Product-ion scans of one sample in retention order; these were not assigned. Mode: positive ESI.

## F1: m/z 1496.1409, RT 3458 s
mass_to_charge = { 1138.629, 1137.929, 1125.989, 1125.269, 960.800, 777.691, 776.745, 775.689, 774.620, 766.775, 723.711, 722.646, 721.693, 720.750 };
i = { 97, 82, 74, 43, 29, 64, 100, 68, 37, 35, 57, 98, 64, 47 };

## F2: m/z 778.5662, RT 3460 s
mass_to_charge = { 760.673, 759.701, 637.644, 394.338, 393.347, 392.364, 390.325, 389.358, 387.321, 386.325, 385.332, 295.357, 294.353, 184.053 };
i = { 34, 13, 3, 42, 100, 74, 76, 27, 18, 33, 19, 2, 2, 3 };

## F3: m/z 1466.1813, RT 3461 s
mass_to_charge = { 1407.211, 903.584, 760.650, 759.642, 747.653, 746.649, 745.650, 744.630, 735.646, 734.613, 722.643, 721.625, 720.648, 719.792 };
i = { 8, 8, 14, 8, 9, 84, 39, 27, 7, 14, 24, 57, 100, 8 };

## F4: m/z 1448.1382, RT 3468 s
mass_to_charge = { 968.964, 870.806, 770.368, 747.430, 746.672, 745.664, 744.573, 704.703, 703.689, 629.536, 605.663, 604.575, 603.699, 364.292 };
i = { 3, 2, 2, 3, 100, 40, 21, 4, 6, 2, 10, 13, 4, 2 };

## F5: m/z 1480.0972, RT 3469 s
mass_to_charge = { 1421.145, 943.791, 774.766, 761.782, 760.721, 748.838, 747.946, 746.739, 744.789, 734.697, 733.825, 732.665, 720.671, 719.819 };
i = { 9, 12, 14, 7, 78, 6, 13, 30, 7, 36, 6, 5, 100, 7 };

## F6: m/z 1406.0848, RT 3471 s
mass_to_charge = { 1265.045, 926.993, 925.920, 925.105, 704.717, 703.700, 702.693, 685.769, 562.703, 561.775, 365.295, 364.235, 340.384, 339.372 };
i = { 8, 22, 19, 8, 55, 100, 75, 8, 18, 12, 27, 44, 5, 9 };

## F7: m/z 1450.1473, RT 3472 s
mass_to_charge = { 970.158, 929.927, 870.673, 748.820, 747.749, 746.785, 745.757, 744.697, 732.798, 718.871, 706.791, 703.745, 702.555, 364.337 };
i = { 7, 13, 7, 72, 100, 83, 5, 8, 9, 14, 8, 12, 7, 8 };

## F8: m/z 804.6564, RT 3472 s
mass_to_charge = { 786.715, 746.662, 745.646, 663.634, 635.647, 619.658, 605.613, 420.367, 419.355, 418.357, 387.414, 386.394, 385.359, 183.957 };
i = { 8, 30, 4, 3, 6, 8, 100, 17, 30, 17, 5, 8, 5, 3 };

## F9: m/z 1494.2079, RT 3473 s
mass_to_charge = { 1435.276, 1434.284, 931.738, 930.753, 929.726, 774.678, 762.678, 761.686, 760.681, 749.677, 748.675, 747.684, 746.681, 720.631 };
i = { 5, 4, 4, 10, 7, 2, 5, 16, 14, 2, 30, 100, 82, 3 };

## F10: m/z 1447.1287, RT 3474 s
mass_to_charge = { 967.835, 966.918, 771.701, 745.589, 744.638, 743.854, 742.806, 718.553, 703.677, 702.725, 604.573, 603.543, 364.281, 339.353 };
i = { 12, 5, 3, 100, 85, 11, 8, 2, 17, 13, 46, 57, 7, 3 };

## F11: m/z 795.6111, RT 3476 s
mass_to_charge = { 737.614, 736.719, 655.668, 654.683, 653.684, 613.721, 527.429, 526.464, 186.020, 185.001, 184.009 };
i = { 13, 3, 27, 8, 2, 2, 3, 2, 1, 8, 100 };

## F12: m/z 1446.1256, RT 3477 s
mass_to_charge = { 967.040, 966.329, 769.729, 745.619, 744.699, 743.757, 742.736, 723.745, 702.599, 684.296, 629.807, 603.635, 364.336, 339.400 };
i = { 9, 4, 3, 1, 100, 11, 7, 1, 20, 3, 2, 67, 7, 2 };

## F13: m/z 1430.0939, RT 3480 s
mass_to_charge = { 950.775, 728.601, 727.824, 726.534, 725.501, 710.558, 702.536, 684.603, 587.577, 561.512, 462.416, 390.248, 364.221, 339.252 };
i = { 48, 100, 10, 4, 2, 5, 64, 3, 15, 12, 4, 40, 22, 22 };

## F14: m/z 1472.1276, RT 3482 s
mass_to_charge = { 1133.813, 910.911, 908.963, 850.613, 809.750, 770.630, 762.895, 750.582, 748.839, 724.477, 721.718, 702.671, 629.628, 559.344 };
i = { 23, 20, 36, 41, 31, 100, 25, 23, 30, 22, 33, 34, 88, 50 };

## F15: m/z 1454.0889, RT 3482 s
mass_to_charge = { 974.740, 952.949, 924.763, 752.651, 751.652, 750.638, 725.646, 720.739, 707.713, 702.621, 611.620, 392.321, 389.312, 364.290 };
i = { 13, 7, 7, 100, 28, 11, 8, 8, 7, 27, 13, 13, 11, 19 };

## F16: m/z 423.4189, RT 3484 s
mass_to_charge = { 369.395, 351.346, 349.363, 333.351, 331.353, 265.246, 251.238, 237.191, 209.137, 195.110, 177.093, 149.169, 111.014, 97.036 };
i = { 100, 4, 12, 3, 4, 1, 1, 1, 1, 1, 1, 1, 1, 2 };

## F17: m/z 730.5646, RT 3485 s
mass_to_charge = { 712.565, 614.471, 392.283, 391.280, 390.277, 341.296, 340.293, 339.289, 293.304, 292.301, 265.255, 184.073, 149.132, 95.086 };
i = { 3, 1, 9, 17, 8, 60, 100, 64, 3, 3, 2, 38, 2, 2 };

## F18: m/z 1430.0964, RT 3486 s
mass_to_charge = { 952.880, 952.007, 730.624, 729.710, 728.614, 704.599, 703.588, 702.507, 563.600, 391.277, 390.265, 364.223, 340.330, 339.291 };
i = { 40, 46, 73, 100, 96, 60, 73, 46, 41, 30, 62, 32, 24, 27 };

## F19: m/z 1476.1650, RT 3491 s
mass_to_charge = { 1419.518, 994.736, 901.851, 774.810, 772.839, 770.745, 760.781, 758.778, 746.654, 744.721, 732.737, 731.012, 720.717, 592.650 };
i = { 7, 9, 6, 21, 17, 13, 21, 43, 48, 72, 100, 11, 6, 7 };

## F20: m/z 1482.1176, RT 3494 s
mass_to_charge = { 1423.193, 919.009, 762.788, 761.752, 760.753, 749.772, 748.689, 747.781, 746.755, 736.755, 735.756, 734.640, 721.755, 720.743 };
i = { 23, 18, 48, 45, 27, 16, 63, 100, 79, 24, 55, 56, 27, 58 };

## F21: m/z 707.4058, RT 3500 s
mass_to_charge = { 690.307, 688.766, 687.979, 609.683, 587.606, 583.627, 566.635, 565.660, 564.679, 441.333, 351.364, 333.377, 322.041, 184.035 };
i = { 66, 3, 3, 8, 5, 5, 20, 8, 4, 3, 100, 34, 37, 18 };

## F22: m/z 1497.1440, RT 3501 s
mass_to_charge = { 932.939, 931.891, 776.826, 774.706, 763.912, 762.792, 761.823, 751.701, 750.714, 749.733, 748.722, 747.673, 746.730, 722.868 };
i = { 17, 8, 8, 9, 19, 14, 18, 10, 44, 80, 100, 66, 32, 10 };

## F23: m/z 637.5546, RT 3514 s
mass_to_charge = { 619.658, 601.759, 581.404, 563.746, 333.390, 331.333, 311.288, 307.332, 293.334, 227.245, 213.167, 199.124, 189.147, 149.109 };
i = { 24, 3, 10, 2, 2, 3, 5, 100, 2, 2, 2, 3, 2, 3 };

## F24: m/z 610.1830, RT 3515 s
mass_to_charge = { 418.996, 415.037, 400.985, 355.070, 344.976, 326.966, 299.062, 285.010, 281.051, 266.999, 239.095, 221.084, 149.045, 147.066 };
i = { 4, 10, 14, 100, 4, 3, 13, 21, 20, 11, 9, 30, 14, 5 };

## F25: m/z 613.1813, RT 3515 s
mass_to_charge = { 403.983, 402.983, 358.068, 357.068, 356.071, 355.070, 287.007, 286.010, 283.049, 282.052, 223.081, 222.085, 221.084, 149.045 };
i = { 20, 18, 100, 100, 79, 50, 19, 19, 17, 17, 22, 24, 36, 26 };

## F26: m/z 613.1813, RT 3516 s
mass_to_charge = { 596.141, 580.161, 579.176, 374.120, 373.086, 372.097, 358.041, 357.073, 356.086, 355.087, 283.000, 282.005, 281.000, 221.029 };
i = { 6, 12, 3, 5, 6, 5, 83, 100, 75, 45, 4, 4, 3, 5 };

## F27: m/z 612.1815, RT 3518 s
mass_to_charge = { 417.035, 402.982, 357.067, 356.070, 355.070, 299.062, 287.007, 285.009, 283.048, 281.051, 266.999, 223.081, 221.084, 149.045 };
i = { 12, 18, 100, 40, 59, 13, 14, 19, 15, 17, 10, 15, 34, 20 };

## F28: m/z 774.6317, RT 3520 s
mass_to_charge = { 774.622, 731.513, 651.603, 633.576, 481.308, 414.253, 185.963, 184.964, 183.974 };
i = { 3, 36, 3, 5, 1, 3, 4, 19, 100 };

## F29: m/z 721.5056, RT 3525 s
mass_to_charge = { 705.672, 663.594, 597.782, 581.677, 580.686, 579.750, 483.525, 186.067, 184.988, 184.054 };
i = { 2, 9, 2, 27, 14, 1, 2, 3, 19, 100 };

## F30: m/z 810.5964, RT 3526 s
mass_to_charge = { 810.599, 751.525, 627.532, 605.550, 504.345, 469.270, 467.254, 267.268, 265.252, 184.073, 146.982, 109.101, 97.101, 95.085 };
i = { 4, 14, 64, 49, 1, 2, 6, 1, 3, 28, 100, 2, 1, 2 };

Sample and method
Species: Homo sapiens
Mass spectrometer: LTQ Orbitrap Velos
Sample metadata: material: Calu-3 2B4 cells; method: lipidomics, positive mode; time: 7 hours; treatment: icMERS-CoV infection
Project: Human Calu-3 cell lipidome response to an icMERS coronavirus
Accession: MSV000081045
